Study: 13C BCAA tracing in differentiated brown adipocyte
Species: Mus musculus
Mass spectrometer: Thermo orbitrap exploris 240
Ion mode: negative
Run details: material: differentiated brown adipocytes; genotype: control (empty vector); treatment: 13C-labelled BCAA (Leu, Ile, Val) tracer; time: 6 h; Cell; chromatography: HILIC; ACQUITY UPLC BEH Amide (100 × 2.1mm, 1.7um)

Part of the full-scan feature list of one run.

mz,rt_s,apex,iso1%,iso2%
159.077,347,8.7e4,-,-
111.020,348,3.7e5,-,-
294.120,348,1.2e5,-,-
116.972,348,1.1e5,-,-
143.991,349,1.2e5,-,-
272.045,349,8.7e4,-,-
513.155,349,8.3e4,-,-
256.068,349,7.4e4,-,-
192.959,349,7.2e4,-,-
146.966,350,8.4e5,-,-
333.092,350,3.0e5,19,-
220.007,350,1.5e5,-,-
197.043,351,1.4e5,-,-
219.978,351,8.8e4,-,-
213.017,351,5.0e5,-,-
96.970,351,4.5e5,-,-
134.895,351,4.1e5,-,-
116.035,351,3.6e5,12,20
288.062,351,2.1e5,-,-
208.935,351,2.1e5,-,-
194.906,351,1.8e5,-,-
98.967,351,1.7e5,-,-
215.014,351,1.7e5,-,-
119.947,351,1.7e5,-,-
136.892,351,1.2e5,-,-
240.036,351,1.2e5,-,-
210.932,351,8.7e4,-,-
190.037,351,7.8e4,-,-
203.067,351,7.4e4,-,-
302.073,352,6.2e5,11,-
315.081,352,3.2e5,-,-
235.954,352,1.8e5,-,-
174.992,352,1.3e5,-,-
278.001,352,9.6e4,-,-
262.955,353,7.2e4,-,-
172.958,354,1.9e5,-,-
278.929,354,1.5e5,-,-
162.940,354,1.4e5,-,-
94.981,355,1.2e5,-,-
221.031,356,5.5e5,-,-
238.093,356,3.9e5,13,-
237.062,356,1.9e5,-,-
337.054,356,1.9e5,-,-
156.983,356,1.8e5,-,-
207.064,356,1.7e5,-,-
137.996,356,1.6e5,-,-
412.957,356,1.1e5,-,-
156.974,356,1.1e5,-,-
299.003,356,9.7e4,-,-
170.970,356,9.1e4,-,-
219.066,357,8.4e5,-,-
187.001,357,3.5e5,-,-
159.965,357,1.7e5,-,-
97.977,357,1.6e5,-,-
132.946,357,1.5e5,-,-
235.974,357,1.4e5,-,-
735.800,357,1.2e5,-,-
203.087,357,1.2e5,-,-
234.084,357,1.1e5,-,-
314.980,357,1.0e5,-,-
265.075,357,8.7e4,-,-
212.033,357,8.5e4,-,-
197.093,357,8.0e4,-,-
689.792,357,7.5e4,-,-
121.089,358,1.0e6,-,-
686.811,358,1.0e6,19,42
550.878,358,9.9e5,15,28
744.853,358,8.4e5,-,-
452.902,358,8.2e5,9,22
338.929,358,7.7e5,-,-
648.855,358,7.6e5,11,37
784.788,358,6.1e5,26,59
588.834,358,5.8e5,14,37
454.917,358,5.4e5,-,-
356.941,358,5.3e5,-,-
436.906,358,5.0e5,-,-
336.971,358,4.3e5,-,-
746.851,358,4.2e5,-,-
434.948,358,3.6e5,-,-
882.766,358,3.3e5,-,-
552.894,358,3.1e5,-,-
842.830,358,3.0e5,-,-
604.866,358,2.3e5,-,-
354.924,358,2.2e5,-,-
240.952,358,2.1e5,-,-
534.883,358,2.1e5,-,-
203.074,358,2.0e5,-,-
884.767,358,2.0e5,-,-
230.044,358,1.8e5,-,-
238.994,358,1.7e5,-,-
532.925,358,1.7e5,-,-
340.927,358,1.7e5,-,-
203.086,358,1.6e5,-,-
139.976,358,1.6e5,-,-
160.993,358,1.6e5,-,-
650.873,358,1.6e5,-,-
438.904,358,1.4e5,-,-
690.808,358,1.2e5,-,-
606.864,358,1.1e5,-,-
787.773,358,1.1e5,-,-
171.007,358,1.0e5,-,-
884.743,358,8.9e4,-,-
788.766,358,8.5e4,-,-
143.970,358,7.7e4,-,-
294.903,359,7.5e5,7,25
392.880,359,6.9e5,7,27
490.857,359,6.5e5,10,31
158.970,359,3.0e5,-,-
210.963,359,2.3e5,-,-
786.766,359,1.3e5,-,-
690.788,359,1.0e5,-,-
394.895,359,1.0e5,-,-
296.919,359,1.0e5,-,-
212.957,359,7.9e4,-,-
233.078,359,7.7e4,-,-
147.030,359,7.2e4,-,-
119.017,360,6.8e5,-,-
182.057,360,3.9e5,-,-
235.182,360,3.8e5,15,-
150.042,360,3.4e5,-,-
207.064,360,2.9e5,-,-
267.091,360,1.4e5,-,-
688.790,360,1.3e5,-,-
141.019,360,1.1e5,-,-
236.166,360,8.4e4,-,-
114.980,361,1.6e5,-,-
590.814,361,1.6e5,-,-
172.073,361,9.0e4,-,-
350.869,362,2.4e5,-,-
432.815,362,1.7e5,-,-
394.859,362,1.5e5,-,-
492.836,362,1.3e5,-,-
448.846,362,1.2e5,-,-
160.949,362,9.5e4,-,-
252.893,362,3.3e5,-,-
236.861,362,2.3e5,-,-
334.838,362,2.2e5,-,-
296.882,362,1.1e5,-,-
336.837,362,7.2e4,-,-
254.891,362,7.1e4,-,-
171.066,363,3.1e5,9,-
227.067,364,3.6e5,14,7
292.061,364,3.3e5,14,10
72.993,364,2.1e5,-,-
474.883,364,8.4e4,-,-
376.906,365,1.4e5,-,-
334.896,365,1.4e5,-,-
318.864,365,1.2e5,-,-
135.030,366,2.2e5,-,-
162.940,366,1.6e5,-,-
193.072,366,1.2e5,-,-
220.887,366,1.0e5,-,-
236.919,367,2.3e5,-,-
167.021,367,2.7e5,-,-
278.929,367,2.3e5,5,14
318.922,367,1.3e5,-,-
146.966,368,4.6e5,-,-
515.103,368,2.0e5,25,19
360.932,368,1.2e5,9,17
302.890,368,7.4e4,-,-
165.040,370,4.4e5,-,-
103.004,371,2.0e5,9,9
278.987,371,8.1e4,-,-
400.924,371,8.1e4,-,-
442.935,371,7.4e4,-,-
262.955,372,2.8e5,-,-
220.945,372,1.8e5,-,-
75.036,372,7.7e4,-,-
217.003,373,4.7e5,-,-
120.029,373,4.1e5,9,-
76.040,373,7.8e4,-,-
121.089,373,5.4e5,-,-
166.062,373,1.1e5,-,-
251.077,373,9.5e4,-,-
146.966,374,8.5e5,-,-
143.991,374,2.4e5,-,-
344.958,374,2.1e5,7,6
172.025,374,2.1e5,-,-
302.948,374,1.6e5,-,-
426.961,374,1.3e5,11,-
360.989,374,1.2e5,9,-
508.965,374,8.7e4,-,-
466.954,374,8.2e4,-,-
384.950,375,1.1e5,-,-
548.957,375,7.0e4,-,-
246.981,376,3.4e5,-,-
305.023,376,2.4e5,12,-
328.984,376,2.3e5,9,-
263.013,376,2.2e5,7,-
345.015,376,2.0e5,10,-
181.009,376,1.6e5,-,-
410.987,376,1.5e5,-,-
204.971,376,1.5e5,-,-
387.026,376,1.4e5,14,-
286.974,376,1.3e5,-,-
101.981,376,8.3e4,-,-
492.991,376,8.0e4,-,-
427.019,376,7.8e4,-,-
450.980,376,7.5e4,-,-
223.028,377,2.1e5,-,-
368.976,377,1.1e5,-,-
108.012,378,4.8e5,-,-
190.016,378,1.0e6,4,5
306.040,378,3.7e5,-,-
328.022,378,8.3e4,-,-
394.014,378,7.9e4,-,-
272.019,379,3.0e5,-,-
279.007,379,2.8e5,-,-
148.005,379,1.8e5,-,-
230.008,379,1.4e5,-,-
205.989,379,1.0e5,-,-
292.104,379,1.0e5,-,-
163.025,379,9.3e4,-,-
194.986,379,7.9e4,-,-
344.978,379,7.3e4,-,-
281.978,380,9.0e5,-,-
518.102,380,7.7e5,27,19
361.104,380,6.7e5,-,-
119.976,380,6.0e5,-,-
286.060,380,5.9e5,-,-
254.988,380,3.8e5,-,-
241.010,380,3.8e5,-,-
288.076,380,3.7e5,-,-
321.017,380,3.4e5,-,-
124.007,380,3.4e5,-,-
122.976,380,2.1e5,-,-
324.025,380,2.0e5,-,-
295.024,380,1.9e5,-,-
188.002,380,1.9e5,-,-
153.982,380,1.6e5,-,-
137.987,380,1.5e5,-,-
361.009,380,1.3e5,-,-
154.062,380,1.3e5,-,-
403.020,380,1.2e5,-,-
165.053,380,1.1e5,-,-
282.977,380,1.0e5,-,-
165.971,380,9.6e4,-,-
540.084,380,9.0e4,-,-
283.974,380,8.1e4,-,-
138.042,380,7.2e4,-,-
312.011,381,1.4e5,-,-
165.019,381,1.3e5,-,-
354.021,381,1.2e5,-,-
130.051,381,1.2e5,-,-
295.980,381,1.1e5,-,-
253.039,381,9.2e4,-,-
190.037,381,8.7e4,-,-
347.075,381,7.4e4,-,-
194.906,382,3.9e5,-,-
315.081,382,3.0e5,10,-
235.954,382,2.3e5,-,-
293.176,382,1.4e5,19,-
278.001,382,1.2e5,-,-
213.017,382,1.2e5,-,-
240.036,382,1.1e5,-,-
114.936,382,9.5e4,-,-
288.062,382,9.0e4,-,-
181.048,382,8.5e4,-,-
330.040,382,8.0e4,-,-
197.043,382,8.0e4,-,-
112.015,382,7.5e4,-,-
208.935,382,7.4e4,-,-
305.045,383,4.4e5,-,-
115.004,383,2.8e5,-,-
114.020,383,2.2e5,-,-
327.047,383,1.9e5,-,-
203.029,383,1.8e5,-,-
123.902,383,1.6e5,-,-
262.955,383,1.4e5,-,-
409.049,383,1.4e5,-,-
246.059,383,8.8e4,-,-
286.974,383,2.3e5,-,-
155.002,384,9.9e5,-,-
134.047,384,7.9e5,-,-
196.994,384,2.4e5,-,-
204.971,384,2.1e5,-,-
334.050,385,1.1e6,-,-
143.991,385,1.0e6,-,-
252.047,385,8.1e5,-,-
119.017,385,7.2e5,-,-
239.077,385,4.4e5,-,-
598.955,385,4.3e5,-,-
639.957,385,4.3e5,-,-
316.050,385,3.0e5,-,-
234.047,385,2.3e5,-,-
320.997,385,1.4e5,-,-
586.974,386,9.9e5,12,-
540.078,386,9.8e5,-,-
680.958,386,9.0e5,-,-
627.976,386,8.5e5,58,-
416.052,386,8.1e5,-,-
635.991,386,7.8e5,-,-
614.986,386,7.8e5,-,-
498.056,386,6.5e5,-,-
512.987,386,5.7e5,-,-
532.983,386,5.6e5,-,-
606.971,386,3.1e5,-,-
565.969,386,3.1e5,-,-
504.971,386,3.0e5,-,-
403.000,386,2.5e5,-,-
595.492,386,2.4e5,-,-
194.989,386,2.2e5,-,-
884.957,386,1.8e5,-,-
248.997,386,1.3e5,-,-
850.024,387,1.1e6,31,-
832.984,387,1.1e6,59,-
844.964,387,1.0e6,-,-
575.495,387,8.7e5,-,-
698.500,387,8.4e5,-,-
619.020,387,8.3e5,-,-
657.498,387,8.0e5,-,-
203.074,387,7.8e5,-,-
171.027,387,6.2e5,-,-
780.503,387,5.3e5,60,-
710.481,387,4.8e5,-,-
860.995,387,4.7e5,-,-
76.256,387,4.6e5,-,-
658.976,387,3.6e5,-,-
96.757,387,3.3e5,-,-
116.972,387,3.1e5,-,-
331.000,387,2.3e5,-,-
554.490,387,2.2e5,-,-
201.071,387,2.0e5,-,-
413.002,387,1.9e5,-,-
82.003,387,1.7e5,-,-
396.971,387,1.7e5,-,-
127.997,387,1.2e5,-,-
791.982,388,1.0e6,59,-
616.496,388,9.7e5,-,-
553.988,388,7.1e5,-,-
797.543,388,7.1e5,-,-
873.986,388,6.7e5,-,-
696.989,388,6.4e5,-,-
203.086,388,6.3e5,-,-
645.517,388,6.2e5,-,-
701.023,388,5.7e5,-,-
885.965,388,5.1e5,-,-
778.992,388,4.9e5,-,-
635.015,388,4.3e5,-,-
803.963,388,4.1e5,76,-
534.493,388,3.4e5,-,-
862.505,388,3.0e5,-,-
560.978,388,2.9e5,-,-
729.975,388,2.9e5,-,-
642.981,388,2.5e5,-,-
673.028,388,2.3e5,-,-
802.954,388,2.2e5,-,-
493.491,388,1.4e5,-,-
180.041,388,1.3e5,-,-
762.961,388,9.2e5,-,-
124.002,388,9.0e5,-,-
202.087,388,5.0e5,-,-
721.960,388,3.8e5,-,-
647.972,388,3.4e5,-,-
688.974,388,2.9e5,-,-
587.476,388,2.7e5,-,-
822.983,388,2.1e5,-,-
815.944,388,2.1e5,-,-
280.979,388,1.3e5,-,-
681.963,388,1.2e5,-,-
122.022,389,7.8e5,-,-
545.973,389,7.2e5,-,-
450.980,389,6.0e5,-,-
386.042,389,4.9e5,-,-
550.048,389,2.1e5,-,-
222.036,390,4.6e5,-,-
74.025,390,4.6e5,-,-
158.043,390,3.4e5,-,-
142.996,390,2.9e5,-,-
72.009,390,2.3e5,-,-
154.947,390,1.7e5,-,-
232.979,390,1.5e5,-,-
150.042,390,1.3e5,-,-
114.936,390,1.1e5,-,-
638.948,390,1.0e5,-,-
112.986,391,9.6e5,-,-
281.108,391,6.8e5,-,-
368.976,391,4.5e5,-,-
516.952,391,3.0e5,10,-
202.033,391,1.5e5,-,-
622.916,391,1.3e5,-,-
540.913,391,1.2e5,-,-
528.932,391,1.2e5,-,-
552.027,391,1.0e5,-,-
100.986,391,1.0e5,-,-
569.933,391,9.9e4,-,-
410.003,391,7.5e4,-,-
165.019,392,4.2e5,14,-
204.971,392,3.3e5,-,-
194.906,392,2.5e5,-,-
521.102,392,1.3e5,26,-
556.944,392,1.3e5,-,-
270.943,392,9.5e4,-,-
495.947,392,7.5e4,-,-
434.948,393,2.3e5,-,-
156.991,393,2.2e5,-,-
352.945,393,1.7e5,-,-
286.060,394,2.4e5,-,-
286.974,394,2.8e5,8,-
194.906,395,5.6e5,-,-
